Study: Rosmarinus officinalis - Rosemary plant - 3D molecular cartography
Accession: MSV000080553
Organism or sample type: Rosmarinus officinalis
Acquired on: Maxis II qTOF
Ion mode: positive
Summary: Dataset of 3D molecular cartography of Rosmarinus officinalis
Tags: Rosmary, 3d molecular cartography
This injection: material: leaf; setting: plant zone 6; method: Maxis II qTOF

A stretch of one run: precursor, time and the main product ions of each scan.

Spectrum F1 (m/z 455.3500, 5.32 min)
[
79.065 Th, 103
105.071 Th, 145
163.113 Th, 103
164.153 Th, 175
185.137 Th, 126
187.147 Th, 478
189.176 Th, 198
191.180 Th, 122
203.174 Th, 181
205.117 Th, 106
216.155 Th, 115
221.187 Th, 147
247.210 Th, 110
255.207 Th, 99
273.173 Th, 101
348.276 Th, 106
355.267 Th, 147
401.324 Th, 113
409.341 Th, 204
437.310 Th, 145
437.343 Th, 999
455.346 Th, 668
]

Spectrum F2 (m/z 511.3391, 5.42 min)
[
467.354 Th, 160
485.064 Th, 80
511.343 Th, 999
]

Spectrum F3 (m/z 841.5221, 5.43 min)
[
353.170 Th, 95
452.684 Th, 101
467.330 Th, 114
511.339 Th, 999
511.424 Th, 82
512.355 Th, 97
515.144 Th, 64
552.350 Th, 86
]

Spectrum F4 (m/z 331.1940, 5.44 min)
[
173.060 Th, 44
191.106 Th, 63
197.095 Th, 59
203.106 Th, 28
205.122 Th, 36
215.106 Th, 190
217.123 Th, 24
225.127 Th, 77
229.122 Th, 44
243.137 Th, 107
245.153 Th, 30
257.190 Th, 24
267.174 Th, 190
275.125 Th, 25
285.186 Th, 999
286.187 Th, 23
289.143 Th, 47
303.195 Th, 184
313.177 Th, 40
331.192 Th, 983
]

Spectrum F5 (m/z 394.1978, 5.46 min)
[
307.165 Th, 165
353.171 Th, 999
354.170 Th, 24
371.183 Th, 145
]

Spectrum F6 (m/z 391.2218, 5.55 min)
[
173.057 Th, 78
197.088 Th, 84
200.086 Th, 59
205.119 Th, 108
215.107 Th, 327
225.124 Th, 83
229.116 Th, 60
242.140 Th, 54
243.136 Th, 162
267.175 Th, 203
285.184 Th, 999
286.187 Th, 89
287.129 Th, 75
289.143 Th, 75
303.197 Th, 72
313.165 Th, 172
313.668 Th, 78
322.168 Th, 150
331.191 Th, 682
336.171 Th, 60
345.170 Th, 183
368.179 Th, 70
]

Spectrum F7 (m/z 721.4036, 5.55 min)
[
187.079 Th, 89
191.106 Th, 284
197.099 Th, 106
211.073 Th, 104
215.104 Th, 87
225.129 Th, 152
243.137 Th, 343
267.168 Th, 128
285.180 Th, 428
286.177 Th, 116
288.055 Th, 75
297.964 Th, 130
313.201 Th, 81
331.187 Th, 999
332.191 Th, 77
332.764 Th, 47
391.217 Th, 156
391.249 Th, 110
392.217 Th, 93
559.761 Th, 37
598.741 Th, 34
]

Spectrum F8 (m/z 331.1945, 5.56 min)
[
169.101 Th, 30
173.059 Th, 70
183.079 Th, 35
187.074 Th, 34
191.106 Th, 98
197.095 Th, 76
200.082 Th, 44
203.106 Th, 38
205.122 Th, 47
215.106 Th, 354
217.121 Th, 49
225.128 Th, 110
229.120 Th, 76
243.137 Th, 139
245.155 Th, 31
267.174 Th, 267
271.168 Th, 27
285.186 Th, 999
289.143 Th, 61
303.195 Th, 153
313.179 Th, 49
331.191 Th, 794
]

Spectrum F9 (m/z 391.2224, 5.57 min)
[
173.061 Th, 134
183.086 Th, 120
191.106 Th, 199
215.107 Th, 505
225.130 Th, 125
231.069 Th, 250
243.088 Th, 154
267.180 Th, 256
278.126 Th, 232
285.185 Th, 999
287.135 Th, 272
291.088 Th, 117
307.089 Th, 198
313.165 Th, 358
313.274 Th, 216
313.669 Th, 165
322.167 Th, 336
322.670 Th, 182
331.195 Th, 813
336.164 Th, 380
345.163 Th, 422
368.176 Th, 264
]

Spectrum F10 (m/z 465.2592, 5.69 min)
[
98.989 Th, 111
125.090 Th, 43
155.008 Th, 252
229.043 Th, 94
237.230 Th, 79
279.731 Th, 122
311.258 Th, 999
311.289 Th, 406
312.175 Th, 21
312.955 Th, 51
352.238 Th, 79
446.521 Th, 49
447.241 Th, 646
448.253 Th, 135
]

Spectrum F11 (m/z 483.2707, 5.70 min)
[
247.076 Th, 51
311.260 Th, 999
311.683 Th, 60
419.278 Th, 143
447.269 Th, 231
]

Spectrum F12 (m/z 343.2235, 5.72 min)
[
95.081 Th, 259
163.044 Th, 142
205.193 Th, 196
219.100 Th, 690
298.259 Th, 226
307.259 Th, 159
338.982 Th, 180
343.220 Th, 999
]

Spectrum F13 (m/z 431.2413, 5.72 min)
[
133.059 Th, 197
133.105 Th, 138
169.105 Th, 83
189.127 Th, 138
199.117 Th, 205
215.150 Th, 150
216.149 Th, 150
227.143 Th, 205
241.202 Th, 134
283.206 Th, 999
284.208 Th, 174
329.201 Th, 178
343.223 Th, 166
431.245 Th, 604
]

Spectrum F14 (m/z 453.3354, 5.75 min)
[
95.087 Th, 145
135.122 Th, 125
149.146 Th, 118
169.103 Th, 138
175.178 Th, 132
183.112 Th, 123
189.167 Th, 272
191.183 Th, 263
199.148 Th, 123
202.167 Th, 134
215.139 Th, 98
229.161 Th, 112
243.189 Th, 145
245.148 Th, 234
279.206 Th, 98
323.277 Th, 138
367.256 Th, 98
385.264 Th, 140
407.332 Th, 252
417.307 Th, 116
435.324 Th, 145
453.332 Th, 999
]

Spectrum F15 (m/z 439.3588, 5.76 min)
[
163.146 Th, 540
185.202 Th, 351
201.167 Th, 441
239.181 Th, 648
259.164 Th, 333
395.076 Th, 108
400.135 Th, 90
429.394 Th, 378
439.354 Th, 999
]

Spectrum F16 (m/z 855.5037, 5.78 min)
[
201.162 Th, 53
228.969 Th, 79
331.080 Th, 48
382.460 Th, 41
439.246 Th, 999
439.317 Th, 42
440.256 Th, 210
441.528 Th, 39
457.253 Th, 462
458.259 Th, 54
480.259 Th, 35
]

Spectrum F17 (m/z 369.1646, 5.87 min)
[
127.110 Th, 135
257.126 Th, 84
369.162 Th, 999
]

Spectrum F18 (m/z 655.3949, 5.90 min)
[
238.296 Th, 59
339.190 Th, 999
339.231 Th, 143
339.341 Th, 21
340.197 Th, 274
343.164 Th, 28
357.205 Th, 244
611.385 Th, 59
]

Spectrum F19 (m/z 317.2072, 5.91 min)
[
109.849 Th, 45
140.115 Th, 49
169.102 Th, 155
173.057 Th, 75
181.086 Th, 136
185.057 Th, 86
191.102 Th, 293
197.096 Th, 42
200.074 Th, 44
202.097 Th, 82
215.107 Th, 406
217.121 Th, 206
221.118 Th, 81
225.122 Th, 147
227.107 Th, 41
229.122 Th, 82
231.141 Th, 54
233.123 Th, 54
285.200 Th, 43
287.204 Th, 140
299.199 Th, 483
317.207 Th, 999
]

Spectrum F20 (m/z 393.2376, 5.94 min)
[
149.060 Th, 79
185.129 Th, 73
191.111 Th, 176
232.053 Th, 81
241.098 Th, 62
245.153 Th, 382
267.135 Th, 261
268.101 Th, 65
274.137 Th, 122
276.143 Th, 120
287.201 Th, 999
289.144 Th, 96
315.204 Th, 95
315.684 Th, 74
324.658 Th, 66
333.203 Th, 161
338.188 Th, 334
338.679 Th, 158
347.182 Th, 102
347.694 Th, 116
361.181 Th, 208
361.691 Th, 101
]

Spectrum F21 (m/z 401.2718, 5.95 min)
[
127.036 Th, 169
141.160 Th, 185
143.091 Th, 195
173.095 Th, 254
175.109 Th, 182
179.088 Th, 189
182.086 Th, 150
183.117 Th, 146
211.154 Th, 192
223.114 Th, 163
225.128 Th, 176
228.067 Th, 234
239.148 Th, 166
239.238 Th, 940
253.193 Th, 277
299.203 Th, 247
314.159 Th, 218
314.198 Th, 192
314.658 Th, 390
323.162 Th, 153
355.264 Th, 199
401.270 Th, 999
]

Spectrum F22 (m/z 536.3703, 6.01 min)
[
189.162 Th, 77
390.383 Th, 65
451.377 Th, 99
495.342 Th, 999
496.344 Th, 211
498.961 Th, 54
526.284 Th, 31
526.594 Th, 58
]

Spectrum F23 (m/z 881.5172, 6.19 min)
[
423.253 Th, 72
481.254 Th, 999
481.305 Th, 89
481.728 Th, 49
482.255 Th, 202
482.267 Th, 282
483.265 Th, 89
522.289 Th, 62
]

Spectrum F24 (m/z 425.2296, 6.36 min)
[
111.036 Th, 79
149.132 Th, 61
162.137 Th, 63
173.127 Th, 102
185.143 Th, 72
191.181 Th, 127
202.164 Th, 51
207.172 Th, 55
217.193 Th, 61
219.217 Th, 76
231.212 Th, 51
253.191 Th, 55
271.209 Th, 46
273.223 Th, 44
309.182 Th, 218
315.012 Th, 25
327.310 Th, 75
367.302 Th, 40
397.344 Th, 33
407.334 Th, 98
407.372 Th, 56
425.228 Th, 999
]

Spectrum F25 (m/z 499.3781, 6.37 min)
[
165.084 Th, 134
392.177 Th, 495
427.320 Th, 462
433.308 Th, 277
437.314 Th, 638
441.294 Th, 386
456.707 Th, 151
467.348 Th, 999
]

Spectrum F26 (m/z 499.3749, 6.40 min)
[
121.063 Th, 57
125.057 Th, 51
150.066 Th, 60
192.105 Th, 50
231.170 Th, 36
240.160 Th, 28
449.332 Th, 46
464.892 Th, 23
467.346 Th, 540
467.398 Th, 15
467.476 Th, 16
480.324 Th, 50
481.377 Th, 107
499.374 Th, 999
]

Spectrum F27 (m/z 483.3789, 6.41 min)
[
331.152 Th, 119
405.373 Th, 115
483.381 Th, 999
]

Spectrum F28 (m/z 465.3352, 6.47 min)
[
255.169 Th, 93
319.211 Th, 169
419.291 Th, 130
419.393 Th, 127
424.268 Th, 104
465.336 Th, 999
]

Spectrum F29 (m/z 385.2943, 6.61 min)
[
159.116 Th, 666
185.032 Th, 999
251.137 Th, 898
325.214 Th, 637
]

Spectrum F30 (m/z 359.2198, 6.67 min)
[
187.068 Th, 100
187.112 Th, 67
201.122 Th, 63
215.101 Th, 65
233.114 Th, 111
233.139 Th, 46
247.129 Th, 125
252.168 Th, 84
260.144 Th, 95
261.144 Th, 295
263.160 Th, 114
267.269 Th, 74
274.315 Th, 95
285.184 Th, 306
301.178 Th, 102
330.215 Th, 528
331.213 Th, 58
359.217 Th, 999
]

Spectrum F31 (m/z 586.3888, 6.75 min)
[
203.106 Th, 32
205.194 Th, 216
243.136 Th, 162
285.187 Th, 999
302.210 Th, 275
]

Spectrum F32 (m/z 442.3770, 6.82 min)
[
173.131 Th, 131
192.218 Th, 134
202.167 Th, 101
234.184 Th, 114
424.375 Th, 94
442.375 Th, 999
]

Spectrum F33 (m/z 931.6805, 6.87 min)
[
477.336 Th, 999
478.346 Th, 211
495.353 Th, 186
603.421 Th, 39
]

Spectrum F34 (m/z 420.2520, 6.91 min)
[
106.064 Th, 153
200.021 Th, 119
243.136 Th, 122
266.116 Th, 99
277.107 Th, 67
294.099 Th, 140
295.112 Th, 145
306.142 Th, 44
308.155 Th, 52
334.208 Th, 101
402.237 Th, 176
420.248 Th, 999
]

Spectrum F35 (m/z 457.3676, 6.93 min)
[
93.089 Th, 144
109.099 Th, 158
117.070 Th, 155
119.083 Th, 137
125.092 Th, 88
173.131 Th, 111
177.159 Th, 121
191.176 Th, 999
192.179 Th, 111
203.178 Th, 638
205.191 Th, 137
205.245 Th, 169
231.266 Th, 162
243.210 Th, 88
245.220 Th, 114
248.168 Th, 83
253.201 Th, 95
331.267 Th, 107
338.796 Th, 132
393.355 Th, 114
439.353 Th, 897
457.361 Th, 735
]

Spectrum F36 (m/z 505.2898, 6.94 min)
[
307.165 Th, 107
308.176 Th, 104
353.171 Th, 999
354.170 Th, 65
371.179 Th, 65
505.282 Th, 510
]

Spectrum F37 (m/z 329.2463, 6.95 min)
[
104.890 Th, 153
105.069 Th, 192
107.090 Th, 297
109.103 Th, 109
149.134 Th, 201
181.046 Th, 52
201.164 Th, 244
247.173 Th, 192
283.190 Th, 179
283.250 Th, 406
296.062 Th, 240
321.128 Th, 244
329.242 Th, 999
]

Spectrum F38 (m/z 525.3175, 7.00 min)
[
193.118 Th, 175
355.191 Th, 529
507.417 Th, 97
525.319 Th, 999
]

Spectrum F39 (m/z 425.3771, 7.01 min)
[
109.099 Th, 48
159.116 Th, 209
175.101 Th, 173
189.160 Th, 148
201.167 Th, 161
203.177 Th, 135
213.164 Th, 145
229.203 Th, 206
237.215 Th, 167
275.241 Th, 138
315.267 Th, 190
380.258 Th, 122
383.323 Th, 164
406.851 Th, 129
407.333 Th, 135
407.369 Th, 280
407.987 Th, 151
425.381 Th, 999
]

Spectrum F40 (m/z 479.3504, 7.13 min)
[
151.110 Th, 151
349.208 Th, 101
479.356 Th, 999
]

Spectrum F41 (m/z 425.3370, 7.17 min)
[
97.099 Th, 425
109.109 Th, 276
123.117 Th, 453
133.098 Th, 602
149.134 Th, 602
161.135 Th, 740
163.153 Th, 326
179.146 Th, 287
179.178 Th, 309
191.175 Th, 475
199.147 Th, 392
201.161 Th, 420
203.179 Th, 381
217.170 Th, 359
229.194 Th, 342
259.243 Th, 337
267.210 Th, 342
281.226 Th, 309
287.245 Th, 298
367.328 Th, 287
407.369 Th, 999
425.335 Th, 475
]

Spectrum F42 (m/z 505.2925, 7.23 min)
[
307.174 Th, 263
308.879 Th, 50
353.178 Th, 535
369.180 Th, 156
505.300 Th, 999
]

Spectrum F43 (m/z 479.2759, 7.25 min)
[
303.338 Th, 66
307.168 Th, 746
307.947 Th, 46
311.315 Th, 57
325.171 Th, 84
479.271 Th, 999
]

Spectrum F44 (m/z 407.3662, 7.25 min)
[
78.943 Th, 364
109.099 Th, 302
113.978 Th, 86
119.083 Th, 432
137.126 Th, 167
147.117 Th, 253
163.154 Th, 197
173.129 Th, 234
189.163 Th, 222
191.180 Th, 216
203.177 Th, 999
215.186 Th, 234
217.204 Th, 574
337.305 Th, 253
]

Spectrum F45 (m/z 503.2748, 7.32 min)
[
287.758 Th, 88
307.183 Th, 102
353.178 Th, 573
371.184 Th, 300
371.440 Th, 24
380.677 Th, 71
503.277 Th, 999
]

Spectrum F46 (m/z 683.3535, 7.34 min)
[
233.124 Th, 61
273.180 Th, 98
281.010 Th, 25
283.177 Th, 179
283.337 Th, 88
300.819 Th, 37
301.996 Th, 37
351.165 Th, 91
354.173 Th, 206
355.183 Th, 240
356.183 Th, 27
373.193 Th, 69
380.049 Th, 98
550.875 Th, 57
683.357 Th, 999
]

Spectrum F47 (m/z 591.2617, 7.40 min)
[
401.174 Th, 43
402.198 Th, 25
407.238 Th, 40
415.191 Th, 45
429.199 Th, 71
443.225 Th, 96
444.211 Th, 38
445.238 Th, 65
459.225 Th, 71
459.270 Th, 40
473.235 Th, 98
474.232 Th, 140
485.236 Th, 31
486.252 Th, 48
487.261 Th, 168
489.233 Th, 30
501.231 Th, 74
505.218 Th, 40
531.252 Th, 42
532.256 Th, 44
536.249 Th, 51
591.258 Th, 999
]

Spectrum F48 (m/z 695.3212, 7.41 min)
[
307.163 Th, 335
695.317 Th, 999
]

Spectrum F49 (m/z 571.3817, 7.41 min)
[
118.088 Th, 189
571.380 Th, 999
]

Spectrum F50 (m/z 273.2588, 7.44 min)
[
95.083 Th, 122
97.100 Th, 125
107.086 Th, 150
109.105 Th, 308
129.955 Th, 150
149.130 Th, 140
163.151 Th, 708
179.179 Th, 120
189.166 Th, 155
193.063 Th, 31
196.796 Th, 33
203.178 Th, 184
217.194 Th, 112
258.231 Th, 155
261.985 Th, 168
273.261 Th, 999
]

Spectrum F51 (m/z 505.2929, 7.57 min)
[
240.105 Th, 190
307.215 Th, 214
308.170 Th, 137
309.187 Th, 297
310.734 Th, 60
323.159 Th, 197
354.177 Th, 328
355.185 Th, 999
356.975 Th, 53
403.243 Th, 94
]

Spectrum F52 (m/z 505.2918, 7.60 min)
[
309.190 Th, 83
310.185 Th, 347
310.817 Th, 93
312.892 Th, 21
354.180 Th, 414
355.188 Th, 999
356.194 Th, 96
357.298 Th, 36
]

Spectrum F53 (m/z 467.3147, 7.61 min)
[
243.145 Th, 72
351.255 Th, 72
369.313 Th, 156
421.305 Th, 229
422.309 Th, 608
467.320 Th, 999
]

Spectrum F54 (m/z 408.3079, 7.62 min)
[
124.042 Th, 181
142.128 Th, 73
147.119 Th, 73
150.085 Th, 62
152.067 Th, 95
164.103 Th, 159
180.098 Th, 101
187.156 Th, 130
192.133 Th, 128
200.151 Th, 88
206.149 Th, 57
220.166 Th, 121
221.174 Th, 247
236.160 Th, 999
249.131 Th, 62
249.166 Th, 203
250.177 Th, 783
251.178 Th, 86
255.215 Th, 243
266.175 Th, 366
294.175 Th, 236
362.294 Th, 240
]

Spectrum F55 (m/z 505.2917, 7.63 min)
[
221.241 Th, 33
286.200 Th, 19
287.051 Th, 54
307.156 Th, 28
308.173 Th, 143
309.169 Th, 84
310.191 Th, 52
353.173 Th, 74
354.177 Th, 329
355.188 Th, 659
355.253 Th, 45
396.216 Th, 40
449.915 Th, 55
464.434 Th, 58
501.231 Th, 32
505.290 Th, 999
]

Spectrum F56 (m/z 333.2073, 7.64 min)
[
149.055 Th, 213
175.078 Th, 149
191.112 Th, 160
205.117 Th, 171
231.134 Th, 121
245.148 Th, 388
287.199 Th, 999
287.240 Th, 174
292.064 Th, 171
]

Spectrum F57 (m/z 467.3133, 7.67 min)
[
95.102 Th, 268
121.102 Th, 293
193.093 Th, 206
199.106 Th, 169
205.120 Th, 124
219.120 Th, 285
242.127 Th, 210
249.121 Th, 264
255.211 Th, 202
269.157 Th, 173
279.150 Th, 165
287.202 Th, 186
291.191 Th, 297
295.208 Th, 215
305.190 Th, 140
311.206 Th, 223
314.343 Th, 136
357.211 Th, 305
363.438 Th, 128
379.255 Th, 215
421.310 Th, 999
442.050 Th, 182
]

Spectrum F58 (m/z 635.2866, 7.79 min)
[
231.106 Th, 70
306.096 Th, 76
388.166 Th, 86
389.159 Th, 63
404.201 Th, 68
416.156 Th, 105
419.214 Th, 166
427.205 Th, 83
431.197 Th, 112
432.187 Th, 145
448.220 Th, 69
476.202 Th, 69
515.225 Th, 68
519.213 Th, 69
528.038 Th, 65
532.217 Th, 61
547.276 Th, 150
548.241 Th, 65
575.269 Th, 378
576.272 Th, 106
607.288 Th, 357
635.289 Th, 999
]

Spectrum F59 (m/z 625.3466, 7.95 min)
[
241.159 Th, 261
343.187 Th, 622
525.255 Th, 227
625.339 Th, 999
]

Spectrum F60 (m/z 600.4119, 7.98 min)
[
119.094 Th, 113
133.098 Th, 210
145.103 Th, 103
157.099 Th, 124
173.131 Th, 110
193.123 Th, 131
209.131 Th, 118
221.131 Th, 60
233.156 Th, 105
251.180 Th, 100
263.202 Th, 126
275.171 Th, 124
297.212 Th, 160
328.199 Th, 89
377.271 Th, 105
454.368 Th, 110
462.327 Th, 129
474.941 Th, 105
477.331 Th, 68
568.429 Th, 118
600.418 Th, 999
]

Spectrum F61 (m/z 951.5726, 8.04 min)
[
234.235 Th, 104
307.168 Th, 147
308.165 Th, 54
353.167 Th, 999
353.332 Th, 91
371.190 Th, 70
380.424 Th, 39
487.280 Th, 338
488.286 Th, 55
489.464 Th, 36
491.145 Th, 29
495.185 Th, 23
951.559 Th, 140
]

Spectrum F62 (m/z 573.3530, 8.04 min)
[
307.168 Th, 302
353.160 Th, 119
555.390 Th, 30
571.281 Th, 18
573.354 Th, 999
]

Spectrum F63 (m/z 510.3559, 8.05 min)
[
93.069 Th, 312
200.085 Th, 186
205.125 Th, 101
215.109 Th, 181
225.131 Th, 75
235.088 Th, 149
239.175 Th, 125
243.145 Th, 117
244.153 Th, 160
253.868 Th, 117
267.172 Th, 285
285.185 Th, 999
285.220 Th, 163
285.879 Th, 32
289.142 Th, 45
313.176 Th, 29
331.071 Th, 168
331.189 Th, 828
476.427 Th, 155
]
